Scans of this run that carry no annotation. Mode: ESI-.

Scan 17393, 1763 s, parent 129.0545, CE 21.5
61.987 386
85.028 999
101.022 247
129.054 241

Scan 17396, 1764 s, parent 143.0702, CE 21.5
61.987 715
99.044 517
113.925 999
143.071 493

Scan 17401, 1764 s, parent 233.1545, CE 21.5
83.049 15
100.924 15
112.984 67
116.920 18
117.928 10
138.999 248
144.951 20
157.885 11
158.893 15
159.065 22
159.893 21
188.942 53
200.865 55
200.940 67
201.863 17
201.879 25
201.940 54
233.155 999

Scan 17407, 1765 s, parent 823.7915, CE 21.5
69.982 25
91.529 12
91.535 55
779.800 34
823.791 999

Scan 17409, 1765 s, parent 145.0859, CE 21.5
59.012 31
69.012 660
69.016 205
83.049 274
92.967 33
99.080 141
99.924 37
100.932 299
101.059 288
102.034 33
115.919 999
116.920 108
116.927 46
127.039 51
145.086 293

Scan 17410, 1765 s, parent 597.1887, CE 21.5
70.909 41
93.879 41
100.932 203
112.984 144
115.919 416
121.918 41
143.910 36
158.975 999
340.964 41
399.019 40
451.326 46

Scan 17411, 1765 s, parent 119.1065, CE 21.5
61.987 363
70.027 171
70.030 999
100.925 161

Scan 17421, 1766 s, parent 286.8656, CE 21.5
112.984 98
160.887 97
254.875 999
255.877 29
280.188 23
286.865 23

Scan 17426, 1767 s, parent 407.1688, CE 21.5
52.989 43
68.994 37
87.864 38
112.984 999
229.999 38
342.136 45

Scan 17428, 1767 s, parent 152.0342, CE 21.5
66.960 24
76.077 25
78.884 28
78.958 31
120.896 37
122.036 61
152.034 999

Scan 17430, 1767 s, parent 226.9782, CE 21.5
68.994 76
112.984 999

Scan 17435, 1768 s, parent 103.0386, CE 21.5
57.033 999
59.012 66
59.049 274
61.987 123
103.039 240

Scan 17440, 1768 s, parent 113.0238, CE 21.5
68.994 999

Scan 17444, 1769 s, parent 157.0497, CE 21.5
89.023 239
98.938 339
99.925 36
111.003 109
113.060 425
113.925 999
157.050 204

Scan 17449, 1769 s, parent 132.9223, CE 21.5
100.932 47
115.919 999
116.919 39
132.922 168

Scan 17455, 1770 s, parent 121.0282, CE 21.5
55.926 15
61.987 20
80.994 18
94.028 37
121.028 999

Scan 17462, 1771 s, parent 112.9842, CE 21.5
59.049 21
68.994 999
112.984 98

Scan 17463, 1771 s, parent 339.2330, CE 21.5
163.112 36
339.233 999

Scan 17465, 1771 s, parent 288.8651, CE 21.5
162.887 97
256.875 999
288.867 25

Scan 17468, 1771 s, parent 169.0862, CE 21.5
71.049 99
81.102 26
83.048 28
97.064 54
123.081 34
125.059 110
125.096 999
126.099 35
132.867 34
134.864 72
134.893 60
169.086 425

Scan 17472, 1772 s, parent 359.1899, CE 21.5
69.927 315
69.931 999
72.102 97
112.984 250
167.934 118
233.165 532
283.131 127
295.180 208
359.188 147

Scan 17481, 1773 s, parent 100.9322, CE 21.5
99.924 314
100.925 540
100.932 999
100.945 425
100.966 43
101.023 36

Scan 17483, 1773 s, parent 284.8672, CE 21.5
112.984 76
158.890 93
252.877 999
284.868 31

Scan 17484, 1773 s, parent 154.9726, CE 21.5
58.990 121
60.986 249
68.994 177
111.044 20
112.984 999
154.973 29

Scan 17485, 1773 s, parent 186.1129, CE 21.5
70.941 38
70.945 68
70.948 24
97.064 22
112.984 29
125.096 601
126.100 21
127.888 37
141.904 21
142.897 73
148.154 18
158.892 127
160.896 20
169.087 24
186.113 999

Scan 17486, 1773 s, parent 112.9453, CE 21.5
59.049 22
68.994 999

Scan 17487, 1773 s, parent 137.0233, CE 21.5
93.033 999
93.044 193
108.020 163
137.024 810

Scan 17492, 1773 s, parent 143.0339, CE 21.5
59.503 305
61.987 581
71.207 999
71.211 733
71.214 358
73.167 364
77.259 357
90.798 346
113.925 738

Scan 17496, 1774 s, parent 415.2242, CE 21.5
69.068 999
69.072 175
112.984 105
179.206 42
268.071 45

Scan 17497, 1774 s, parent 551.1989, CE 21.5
68.994 113
70.924 24
112.984 999

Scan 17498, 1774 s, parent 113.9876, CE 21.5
57.033 45
59.049 73
68.994 999
69.998 830
97.930 28
113.988 185

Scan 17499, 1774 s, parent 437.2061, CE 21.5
68.994 89
112.984 999

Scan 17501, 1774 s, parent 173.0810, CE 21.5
59.012 76
76.957 33
78.953 54
111.080 570
112.083 36
112.984 127
127.112 28
128.880 30
129.038 22
129.054 38
129.091 49
129.878 101
136.861 24
155.070 35
173.081 999

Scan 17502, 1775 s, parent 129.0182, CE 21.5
85.028 999
100.027 257
101.023 438
124.962 323
129.018 758

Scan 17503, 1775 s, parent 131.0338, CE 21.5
56.920 138
59.012 131
69.915 435
69.919 999
82.083 121
85.064 531
87.044 967
90.973 120
101.141 125
113.925 365
131.034 494

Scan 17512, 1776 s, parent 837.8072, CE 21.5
93.086 13
93.093 54
793.815 35
837.807 999

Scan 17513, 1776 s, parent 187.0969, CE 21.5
59.012 27
80.072 12
99.924 39
100.933 16
115.919 26
116.927 15
125.059 24
125.096 531
126.099 24
142.897 70
143.070 29
143.106 24
143.898 87
158.892 109
159.893 175
184.995 15
187.097 999

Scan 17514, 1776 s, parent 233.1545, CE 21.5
83.049 12
112.984 104
120.080 11
137.003 20
138.999 252
145.922 13
157.884 17
159.893 15
176.941 15
187.994 12
188.942 63
189.053 11
200.865 39
200.940 67
201.864 32
201.940 69
215.155 15
233.155 999

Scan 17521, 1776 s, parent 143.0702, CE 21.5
61.987 813
99.044 999
113.925 984
143.070 623

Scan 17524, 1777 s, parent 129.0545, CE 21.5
85.028 999
101.023 310
101.081 210
129.055 450

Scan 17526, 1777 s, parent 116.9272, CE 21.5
70.888 15
73.028 41
99.007 6
99.924 107
100.925 11
116.927 999

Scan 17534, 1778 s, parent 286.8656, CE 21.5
109.842 22
112.984 141
160.888 101
188.035 23
248.864 22
254.876 999

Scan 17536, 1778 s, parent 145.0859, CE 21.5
83.049 261
99.080 119
99.924 49
100.932 274
101.059 249
115.919 999
116.919 116
127.039 41
131.136 30
145.086 235

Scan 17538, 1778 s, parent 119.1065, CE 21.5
61.987 999
99.884 205
100.925 333

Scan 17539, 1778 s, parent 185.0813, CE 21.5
123.080 127
125.096 250
140.899 661
141.091 635
141.904 83
156.894 999
185.081 578

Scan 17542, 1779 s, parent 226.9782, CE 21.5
68.994 66
112.984 999

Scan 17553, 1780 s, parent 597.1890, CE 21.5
57.006 44
100.932 192
112.984 196
115.920 363
158.974 999
165.029 42
198.799 44
290.008 48
312.104 43
340.227 44

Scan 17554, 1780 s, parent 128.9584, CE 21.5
71.012 999
85.028 959
101.023 348

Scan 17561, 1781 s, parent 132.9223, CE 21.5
100.932 63
115.919 999
116.920 50
132.922 157

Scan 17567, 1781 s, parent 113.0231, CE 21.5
68.994 999

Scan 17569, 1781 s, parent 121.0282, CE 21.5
52.914 16
61.987 24
63.012 17
94.028 57
97.101 21
121.028 999

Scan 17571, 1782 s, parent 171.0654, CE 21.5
59.012 59
68.994 119
74.960 344
76.956 463
109.064 77
111.080 71
112.984 999
127.075 905
127.111 86
134.864 92
171.066 464

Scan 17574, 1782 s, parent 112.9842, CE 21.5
68.994 999
112.984 90

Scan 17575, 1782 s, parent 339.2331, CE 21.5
163.112 39
339.233 999

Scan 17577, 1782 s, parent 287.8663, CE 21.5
161.889 117
255.876 999
255.904 24
287.866 29

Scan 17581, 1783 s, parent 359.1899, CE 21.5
70.902 743
112.984 344
233.166 999
295.182 276

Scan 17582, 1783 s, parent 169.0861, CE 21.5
56.999 27
69.033 29
69.929 274
71.049 82
83.049 49
97.064 50
123.080 47
125.024 35
125.059 94
125.096 999
132.867 28
134.864 113
134.894 32
169.086 413

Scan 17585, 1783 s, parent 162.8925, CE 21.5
55.969 20
56.951 19
118.991 61
119.049 83
158.096 19
162.893 999

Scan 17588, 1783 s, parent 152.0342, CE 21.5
65.080 26
78.957 40
108.044 47
109.064 34
122.036 63
152.034 999

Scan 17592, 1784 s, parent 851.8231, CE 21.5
807.832 30
851.822 999

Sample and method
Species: Solanum lycopersicum
Mass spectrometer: Thermo Q Exactive Plus Orbitrap
This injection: material: roots; treatment: hypoxia (48 h waterlogging); extract: isopropanol/chloroform/methanol lipid extraction; method: C30 reversed phase, negative mode; strain: Moneymaker; chromatography: Reversed phase; Thermo Accucore C30 (150 x 2.1mm,2.6um)
Study: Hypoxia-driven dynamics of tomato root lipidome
